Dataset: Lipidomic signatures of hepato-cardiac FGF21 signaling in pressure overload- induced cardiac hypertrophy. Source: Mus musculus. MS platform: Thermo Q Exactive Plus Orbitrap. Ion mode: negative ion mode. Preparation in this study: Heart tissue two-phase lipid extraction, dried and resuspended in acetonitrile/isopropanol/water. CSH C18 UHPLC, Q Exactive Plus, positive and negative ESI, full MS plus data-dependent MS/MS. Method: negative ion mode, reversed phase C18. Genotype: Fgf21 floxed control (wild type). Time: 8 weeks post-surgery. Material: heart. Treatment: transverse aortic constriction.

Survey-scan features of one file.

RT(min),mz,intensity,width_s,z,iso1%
8.32,838.5966,6.0e4,8,-,-
8.33,399.0102,7.5e4,10,-,-
8.33,833.6026,7.1e4,6,-,-
8.33,150.8882,6.2e4,13,-,-
8.34,860.4548,2.1e5,9,1,60
8.34,1003.5222,1.8e5,8,1,60
8.34,808.5506,1.7e5,11,-,-
8.34,210.8478,1.2e5,10,-,-
8.34,179.8590,1.1e5,12,-,-
8.34,182.8555,1.0e5,7,-,-
8.34,551.0332,1.0e5,7,-,-
8.34,206.8499,9.4e4,9,-,-
8.34,726.6455,9.2e4,24,-,-
8.34,371.0153,9.1e4,18,-,-
8.34,495.0285,8.5e4,6,-,-
8.34,212.9972,7.6e4,15,-,-
8.34,581.0441,7.1e4,15,-,-
8.34,771.0669,6.6e4,6,-,-
8.34,299.0160,6.2e4,4,-,-
8.36,858.6039,3.0e5,10,-,-
8.36,968.5695,2.1e5,5,1,59
8.36,182.8605,1.1e5,9,-,-
8.36,922.5798,9.4e4,6,-,-
8.36,477.0381,6.9e4,4,-,-
8.36,180.8548,6.3e4,7,-,-
8.36,214.8507,6.2e4,7,-,-
8.37,176.8580,1.3e5,10,-,-
8.37,872.5859,1.2e5,8,-,-
8.37,431.0161,9.5e4,8,-,-
8.37,267.0098,9.4e4,16,-,-
8.37,862.5971,9.4e4,11,-,-
8.37,211.8493,6.0e4,8,-,-
8.38,844.5644,1.7e5,6,-,-
8.38,188.9972,9.3e4,9,-,-
8.38,579.0278,7.3e4,10,-,-
8.38,545.0251,6.2e4,7,-,-
8.39,730.6185,1.4e5,8,-,-
8.39,218.9880,1.1e5,35,-,-
8.39,233.0038,9.1e4,35,-,-
8.39,421.0120,7.7e4,6,-,-
8.39,154.9913,7.5e4,15,-,-
8.39,363.0293,7.2e4,8,-,-
8.39,297.2436,6.5e4,13,-,-
8.40,871.5830,1.8e5,10,-,-
8.40,209.8490,1.1e5,14,-,-
8.40,340.2036,1.0e5,5,-,-
8.40,401.0061,7.7e4,7,-,-
8.40,202.9965,6.2e4,3,-,-
8.41,766.5403,3.0e5,16,1,44
8.41,824.4542,1.2e5,8,-,-
8.41,317.0068,1.0e5,8,-,-
8.41,349.0133,1.0e5,12,-,-
8.41,182.9863,6.9e4,4,-,-
8.42,187.8876,1.6e5,7,-,-
8.42,972.4290,1.2e5,9,-,-
8.43,179.8559,8.8e4,11,-,-
8.45,834.5661,1.6e5,3,-,-
8.46,804.5553,2.1e5,10,-,-
8.47,913.5820,1.8e5,7,-,-
8.48,581.5266,2.2e5,10,-,-
8.49,791.2684,1.7e5,9,1,63
8.49,163.8862,8.7e4,6,-,-
8.51,215.0090,2.2e5,19,-,-
8.53,789.8111,2.4e5,7,-,-
8.53,283.2641,2.2e5,10,-,-
8.54,327.2331,2.1e5,10,-,-
8.54,972.4286,1.5e5,5,-,-
8.55,750.5368,3.2e5,13,-,-
8.55,283.0012,1.2e5,30,-,-
8.57,858.5278,2.1e5,13,-,-
8.57,495.0289,1.4e5,5,-,-
8.58,846.5505,3.5e5,6,1,43
8.58,381.0198,1.0e5,8,-,-
8.59,200.8579,4.2e5,11,-,-
8.59,938.4709,2.3e5,20,-,-
8.59,246.8237,2.2e5,9,-,-
8.59,916.4819,1.6e5,4,-,-
8.59,161.9123,7.3e4,6,-,-
8.61,180.8584,3.4e5,8,-,-
8.61,178.8577,3.3e5,5,-,-
8.61,174.8598,2.9e5,6,-,-
8.61,212.8486,2.1e5,7,-,-
8.61,209.8490,1.7e5,5,-,-
8.61,179.8591,1.6e5,7,-,-
8.61,240.8249,1.3e5,6,-,-
8.61,179.8560,1.1e5,5,-,-
8.61,700.5300,1.0e5,8,-,-
8.61,605.0263,7.6e4,9,-,-
8.61,802.6174,7.1e4,5,-,-
8.62,939.4699,4.4e5,27,1,68
8.62,177.8588,3.0e5,6,-,-
8.62,774.5456,2.6e5,9,-,-
8.62,182.8605,1.7e5,5,-,-
8.62,182.8556,1.3e5,6,-,-
8.62,244.8229,1.3e5,6,-,-
8.62,201.8582,1.1e5,5,-,-
8.62,245.8242,9.9e4,6,-,-
8.62,820.5868,9.4e4,5,-,-
8.62,333.0184,7.7e4,11,-,-
8.62,698.5144,7.3e4,10,-,-
8.62,725.0447,6.5e4,7,-,-
8.62,184.8577,6.3e4,5,-,-
8.63,248.8257,7.4e4,5,-,-
8.63,848.4558,7.2e4,6,-,-
8.63,871.5831,6.6e4,7,-,-
8.63,230.9872,6.4e4,6,-,-
8.63,421.0122,6.4e4,8,-,-
8.65,690.5088,3.6e5,7,1,47
8.65,736.5299,2.5e5,8,1,51
8.65,243.8239,1.3e5,7,-,-
8.65,242.9056,1.0e5,7,-,-
8.65,207.8777,6.8e4,5,-,-
8.65,353.0046,6.8e4,29,-,-
8.65,333.8565,6.1e4,5,-,-
8.67,839.6198,1.3e5,7,-,-
8.67,906.6244,6.3e4,8,-,-
8.69,608.5267,3.8e5,7,1,36
8.69,860.5908,2.3e5,11,1,34
8.69,843.5933,1.9e5,10,-,-
8.69,819.5760,1.2e5,6,-,-
8.69,625.5169,7.9e4,7,-,-
8.69,401.0060,7.7e4,30,-,-
8.70,279.1716,9.2e4,14,-,-
8.70,789.6142,8.2e4,10,-,-
8.70,742.6325,8.1e4,24,-,-
8.70,180.9883,7.8e4,30,-,-
8.70,611.0341,7.1e4,32,-,-
8.70,615.0460,6.1e4,19,-,-
8.72,762.5453,2.7e5,8,1,44
8.72,777.6137,2.6e5,8,1,54
8.72,337.0298,7.9e4,26,-,-
8.72,341.0042,7.8e4,29,-,-
8.72,353.0246,7.1e4,13,-,-
8.72,368.9998,7.0e4,26,-,-
8.72,391.2265,6.9e4,37,-,-
8.72,301.0119,6.8e4,25,-,-
8.73,198.9409,3.1e5,7,-,-
8.73,838.5972,1.4e5,8,1,40
8.73,792.5775,1.0e5,15,-,-
8.73,726.5458,1.0e5,8,-,-
8.73,231.0047,7.6e4,25,-,-
8.73,865.6068,7.5e4,9,-,-
8.73,465.0179,7.4e4,29,-,-
8.73,451.0394,7.3e4,173,-,-
8.73,279.0064,6.7e4,24,-,-
8.75,203.9402,2.4e5,20,-,-
8.75,415.0217,8.7e4,29,-,-
8.75,162.8872,8.1e4,21,-,-
8.75,635.0539,7.5e4,10,-,-
8.75,365.0247,7.3e4,24,-,-
8.76,172.8887,9.9e4,9,-,-
8.76,233.9303,9.4e4,17,-,-
8.76,784.5503,7.2e4,14,1,51
8.76,529.0309,7.0e4,174,-,-
8.76,519.0271,6.5e4,193,-,-
8.77,979.5230,2.8e5,14,1,62
8.77,820.5645,1.9e5,13,1,46
8.77,945.5728,1.7e5,14,1,43
8.77,487.0209,8.5e4,15,-,-
8.77,371.0152,8.4e4,25,-,-
8.77,154.9913,6.4e4,29,-,-
8.78,413.0057,7.3e4,21,-,-
8.78,230.9878,6.9e4,4,-,-
8.78,746.5143,6.5e4,24,-,-
8.80,200.9392,2.2e5,20,-,-
8.80,279.2332,7.8e4,9,-,-
8.80,235.9305,6.2e4,18,-,-
8.81,770.5724,4.2e5,13,1,51
8.81,158.8919,3.5e5,26,-,-
8.81,944.5701,2.6e5,14,-,-
8.81,778.5407,1.8e5,12,-,-
8.81,166.8900,7.5e4,8,-,-
8.82,206.9417,2.2e5,21,-,-
8.82,154.9730,8.6e4,13,-,-
8.82,793.5805,6.4e4,11,-,-
8.82,235.1085,6.3e4,25,-,-
8.82,981.5252,6.3e4,15,-,-
8.83,202.9388,3.9e5,22,-,-
8.83,201.9400,3.5e5,22,-,-
8.83,898.5808,1.4e5,15,1,48
8.83,164.8879,1.2e5,20,-,-
8.83,222.9994,7.2e4,27,-,-
8.83,230.9873,7.0e4,9,-,-
8.83,511.0399,6.3e4,30,-,-
8.84,847.5828,3.0e5,14,1,45
8.84,157.8841,1.8e5,24,-,-
8.84,978.5233,1.6e5,14,-,-
8.84,236.9299,1.5e5,20,-,-
8.84,779.5439,8.5e4,10,-,-
8.84,800.5617,7.0e4,7,-,-
8.84,197.0023,6.9e4,55,-,-
8.84,449.0238,6.7e4,20,-,-
8.85,369.0362,6.8e4,24,-,-
8.85,547.0582,6.1e4,31,-,-
8.86,433.0120,7.5e4,59,-,-
8.86,754.5400,6.6e4,9,-,-
8.86,315.0078,6.4e4,27,-,-
8.88,180.9724,1.3e5,14,-,-
8.88,355.0203,1.2e5,26,-,-
8.88,795.5750,8.1e4,9,-,-
8.88,865.4530,7.5e4,13,-,-
8.88,219.0045,6.4e4,30,-,-
8.88,565.0489,6.1e4,38,-,-
8.88,399.0270,6.0e4,11,-,-
8.89,163.8865,1.8e5,24,-,-
8.89,234.9292,9.5e4,22,-,-
8.89,273.0169,8.6e4,24,-,-
8.89,175.8877,8.3e4,26,-,-
8.89,479.0339,7.8e4,53,-,-
8.89,805.5600,7.5e4,11,-,-
8.89,305.0231,7.4e4,23,-,-
8.89,308.9980,6.3e4,24,-,-
8.89,191.0816,6.0e4,5,-,-
8.90,161.8883,7.5e4,21,-,-
8.90,206.9719,6.7e4,18,-,-
8.90,483.0455,5.9e4,27,-,-
8.91,341.8578,8.8e4,11,-,-
8.91,853.6445,6.7e4,12,-,-
8.91,583.0400,6.6e4,59,-,-
8.91,802.5617,6.5e4,19,-,-
8.92,794.5720,1.4e5,10,-,-
8.92,342.8556,1.1e5,10,-,-
8.92,844.5959,9.6e4,15,-,-
8.92,230.9312,8.3e4,24,-,-
8.92,483.0089,6.6e4,65,-,-
8.93,804.5565,1.6e5,10,-,-
8.93,241.0102,9.5e4,26,-,-
8.93,176.8865,8.8e4,25,-,-
8.93,218.1293,6.2e4,26,-,-
8.94,289.0117,6.4e4,26,-,-
8.96,172.0968,3.9e5,53,-,-
8.98,178.8574,1.4e5,5,-,-
8.98,220.9837,7.0e4,23,-,-
8.98,176.8577,6.8e4,4,-,-
8.99,750.5455,1.4e5,13,-,-
8.99,895.6180,1.4e5,11,-,-
8.99,229.0089,8.4e4,53,-,-
8.99,212.9102,6.9e4,6,-,-
9.00,210.8478,1.4e5,4,-,-
9.00,319.0024,6.7e4,28,-,-
9.00,455.0144,6.7e4,53,-,-
9.00,181.0860,6.4e4,34,-,-
9.00,265.0106,6.1e4,28,-,-
9.03,210.8477,1.6e5,4,-,-
9.03,565.0121,6.2e4,16,-,-
9.03,609.0386,6.1e4,41,-,-
9.05,176.8580,1.7e5,7,-,-
9.05,917.4734,1.2e5,17,-,-
9.05,780.5559,7.1e4,6,-,-
9.05,661.0317,7.0e4,32,-,-
9.05,381.0199,6.9e4,59,-,-
9.05,577.0321,6.7e4,34,-,-
9.05,539.0351,6.2e4,4,-,-
9.06,285.0005,7.2e4,6,-,-
9.06,481.0131,6.7e4,37,-,-
9.08,300.9919,6.8e4,59,-,-
9.08,533.0427,6.0e4,29,-,-
9.09,762.5461,2.5e5,10,1,54
9.09,303.2332,8.5e4,10,-,-
9.09,349.0134,8.5e4,36,-,-
9.09,212.8450,8.0e4,16,-,-
9.09,669.0398,6.9e4,5,-,-
9.09,597.0192,6.3e4,11,-,-
9.09,537.0182,6.0e4,49,-,-
9.10,882.4606,3.4e5,9,1,62
9.10,864.4706,2.5e5,9,1,55
9.10,293.1792,6.6e4,11,-,-
9.10,605.0261,6.0e4,11,-,-
9.11,914.4715,2.5e5,17,-,-
9.11,326.1881,1.8e5,21,-,-
9.11,413.0258,7.2e4,21,-,-
9.11,515.0152,7.0e4,212,-,-
9.11,541.0507,6.7e4,5,-,-
9.11,748.5285,6.5e4,6,-,-
9.11,1044.8572,6.3e4,16,-,-
9.12,764.5721,7.5e4,4,-,-
9.12,767.2377,7.1e4,10,-,-
9.12,571.0413,6.3e4,14,-,-
9.12,221.1178,6.1e4,21,-,-
9.13,801.5652,3.0e5,8,1,40
9.13,179.8590,2.6e5,16,-,-
9.13,834.5281,2.4e5,16,1,50
9.13,176.8581,2.2e5,4,-,-
9.13,182.8605,2.1e5,17,-,-
9.13,431.0162,8.5e4,49,-,-
9.13,211.8462,7.0e4,15,-,-
9.13,615.0461,6.3e4,4,-,-
9.14,517.0314,6.8e4,12,-,-
9.14,807.0473,6.6e4,5,-,-
9.14,621.0382,6.5e4,27,-,-
9.14,267.0098,6.4e4,13,-,-
9.14,491.0539,6.3e4,5,-,-
9.14,495.0287,6.2e4,25,-,-
9.15,182.8555,1.9e5,17,-,-
9.15,421.0123,6.6e4,7,-,-
9.17,177.8589,4.1e5,17,-,-
9.17,174.8598,3.7e5,16,-,-
9.17,179.8560,1.3e5,16,-,-
9.17,970.4368,1.1e5,6,1,41
9.17,968.4371,1.1e5,5,-,-
9.17,184.8576,1.0e5,13,-,-
9.17,747.6176,7.8e4,25,-,-
9.17,874.4710,7.4e4,6,-,-
9.18,178.8577,4.2e5,16,-,-
9.18,176.8584,2.1e5,6,-,-
9.18,210.8479,2.0e5,10,-,-
9.18,763.5698,1.6e5,17,-,-
9.18,180.8549,1.3e5,16,-,-
9.18,967.4370,8.0e4,5,-,-
9.18,551.0337,7.3e4,45,-,-
9.18,964.4373,6.4e4,4,-,-
9.19,584.5267,2.0e5,8,1,52
9.19,211.8493,1.4e5,8,-,-
9.19,214.8457,1.0e5,15,-,-
9.19,445.0319,6.6e4,46,-,-
9.19,203.8774,6.1e4,15,-,-
9.20,159.8926,3.6e5,4,-,-
9.20,212.8487,3.1e5,17,-,-
9.20,206.8500,1.8e5,16,-,-
9.20,214.8508,1.4e5,16,-,-
9.20,150.8883,8.3e4,21,-,-
9.20,230.9880,7.5e4,4,-,-
9.20,181.8562,7.2e4,15,-,-
9.20,206.8784,6.6e4,11,-,-
9.20,265.0107,6.3e4,24,-,-
9.20,423.0084,6.3e4,32,-,-
9.21,762.5668,3.1e5,19,-,-
9.21,209.8491,2.1e5,16,-,-
9.21,208.8484,1.3e5,10,-,-
9.21,204.8782,1.0e5,17,-,-
9.21,304.8661,7.8e4,22,-,-
9.21,363.0094,7.4e4,4,-,-
9.23,332.8560,1.5e5,14,-,-
9.23,940.4867,8.2e4,6,-,-
9.25,336.8564,3.7e5,14,1,12
9.25,248.8257,2.9e5,13,-,-
9.25,820.5870,2.6e5,8,1,49
9.25,334.8557,2.5e5,15,-,-
9.25,941.4850,1.9e5,7,1,53
9.25,330.8577,1.8e5,11,-,-
9.25,247.8238,9.9e4,15,-,-
9.25,339.0086,8.7e4,42,-,-
9.25,1143.8500,6.1e4,44,-,-
9.25,289.0118,6.0e4,28,-,-
9.26,243.8241,4.4e5,15,-,-
9.26,240.8250,3.8e5,14,-,-
9.26,242.8233,2.5e5,13,-,-
9.26,818.5721,1.0e5,10,1,52
9.26,200.8505,7.8e4,11,-,-
9.26,840.6153,7.7e4,8,-,-
9.26,243.9530,6.1e4,12,-,-
9.29,198.9035,1.3e5,7,-,-
9.29,243.9059,1.0e5,12,-,-
9.29,216.8532,1.0e5,11,-,-
9.29,217.8777,6.9e4,7,-,-
9.30,244.8971,3.5e5,7,-,-
9.30,158.8919,3.4e5,23,-,-
9.30,199.8503,3.3e5,11,-,-
9.30,333.8567,2.2e5,14,-,-
9.30,335.8567,1.8e5,11,-,-
9.30,258.9009,1.7e5,17,-,-
9.30,183.9162,1.3e5,7,-,-
9.30,228.9054,7.5e4,11,-,-
9.30,218.1293,6.0e4,26,-,-
9.32,245.8947,2.2e5,8,-,-
9.32,218.8773,1.3e5,15,-,-
9.32,227.9067,8.0e4,8,-,-
9.32,401.0060,7.1e4,22,-,-
9.32,509.0245,6.7e4,36,-,-
9.32,215.8454,6.5e4,9,-,-
9.32,183.8552,6.3e4,8,-,-
9.32,171.8843,5.9e4,4,-,-
9.32,870.6151,5.9e4,6,-,-
9.33,770.5724,1.1e5,11,-,-
9.33,342.8557,1.0e5,11,-,-
9.33,233.9304,8.5e4,15,-,-
9.33,284.9970,6.6e4,20,-,-
9.34,359.8462,8.1e4,8,-,-
9.34,226.9943,7.9e4,23,-,-
9.36,241.0102,9.2e4,22,-,-
9.36,230.9313,7.1e4,16,-,-
9.36,369.0361,6.7e4,25,-,-
9.36,253.1194,6.5e4,24,-,-
9.36,257.0050,6.2e4,22,-,-
9.37,868.6088,2.6e5,9,1,55
9.37,212.9102,9.6e4,15,-,-
9.37,341.8579,6.9e4,12,-,-
9.37,399.0269,6.0e4,14,-,-
9.38,180.9725,8.5e4,11,-,-
9.38,156.0654,7.0e4,54,-,-
9.38,251.1401,6.6e4,30,-,-
9.39,834.6034,1.6e5,11,1,48
9.39,232.9839,6.1e4,11,-,-
9.41,712.5297,1.9e5,11,1,39
9.41,883.6177,1.2e5,13,-,-
9.41,840.6235,6.6e4,13,-,-
9.41,465.0180,6.4e4,20,-,-
9.43,1142.8477,1.4e5,43,-,-
9.43,543.0466,6.8e4,23,-,-
9.43,301.0118,6.2e4,16,-,-
